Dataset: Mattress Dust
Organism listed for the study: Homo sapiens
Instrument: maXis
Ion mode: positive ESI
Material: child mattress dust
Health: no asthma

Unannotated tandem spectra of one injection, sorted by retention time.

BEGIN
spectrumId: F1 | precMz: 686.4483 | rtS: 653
# mass/charge, height
686.447, 10000
377.212, 419
188.106, 532
177.118, 306
144.076, 601
133.087, 720
END

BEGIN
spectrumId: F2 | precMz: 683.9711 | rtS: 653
# mass/charge, height
543.374, 4829
333.185, 8228
221.133, 5850
188.103, 5396
177.112, 9736
166.086, 7471
144.079, 4756
133.084, 10000
END

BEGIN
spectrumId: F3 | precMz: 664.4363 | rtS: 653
# mass/charge, height
664.437, 10000
661.479, 529
421.234, 697
333.184, 337
177.115, 430
166.087, 277
144.078, 503
133.088, 332
END

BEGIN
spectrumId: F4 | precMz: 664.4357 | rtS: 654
# mass/charge, height
664.436, 10000
661.474, 249
221.138, 337
210.115, 242
188.104, 291
177.116, 408
166.091, 535
144.079, 332
133.088, 346
END

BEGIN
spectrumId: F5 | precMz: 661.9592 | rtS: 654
# mass/charge, height
659.468, 10000
657.372, 1451
421.237, 1047
377.215, 1038
188.102, 967
177.113, 3325
166.089, 1556
144.077, 2155
133.086, 3298
END

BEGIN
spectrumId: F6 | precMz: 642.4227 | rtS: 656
# mass/charge, height
642.422, 10000
613.341, 267
377.216, 349
289.165, 262
188.104, 244
177.112, 432
166.092, 598
144.079, 321
133.087, 545
END

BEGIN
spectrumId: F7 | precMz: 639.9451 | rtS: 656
# mass/charge, height
421.240, 3582
375.199, 2705
221.136, 2861
188.100, 5078
177.112, 8584
166.090, 9126
144.077, 10000
133.088, 7578
END

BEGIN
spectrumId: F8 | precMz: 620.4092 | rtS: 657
# mass/charge, height
620.410, 10000
499.357, 251
188.108, 271
177.112, 459
166.089, 351
144.076, 509
133.087, 564
END

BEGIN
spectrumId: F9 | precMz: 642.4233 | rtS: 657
# mass/charge, height
642.421, 10000
188.108, 517
177.111, 628
144.076, 1041
133.089, 436
END

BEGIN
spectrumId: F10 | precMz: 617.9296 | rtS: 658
# mass/charge, height
615.442, 10000
613.343, 1587
419.230, 782
377.215, 1050
221.139, 1520
188.102, 2050
177.112, 1803
166.091, 1788
155.097, 1282
144.077, 2273
134.092, 1066
133.088, 2676
END

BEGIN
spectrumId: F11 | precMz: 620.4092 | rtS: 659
# mass/charge, height
620.410, 10000
613.343, 257
378.221, 253
377.207, 355
333.192, 370
269.246, 363
177.118, 355
166.090, 461
144.077, 334
133.088, 558
END

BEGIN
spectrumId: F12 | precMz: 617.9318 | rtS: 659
# mass/charge, height
615.440, 10000
333.187, 2954
177.110, 5781
166.090, 3320
133.085, 6440
END
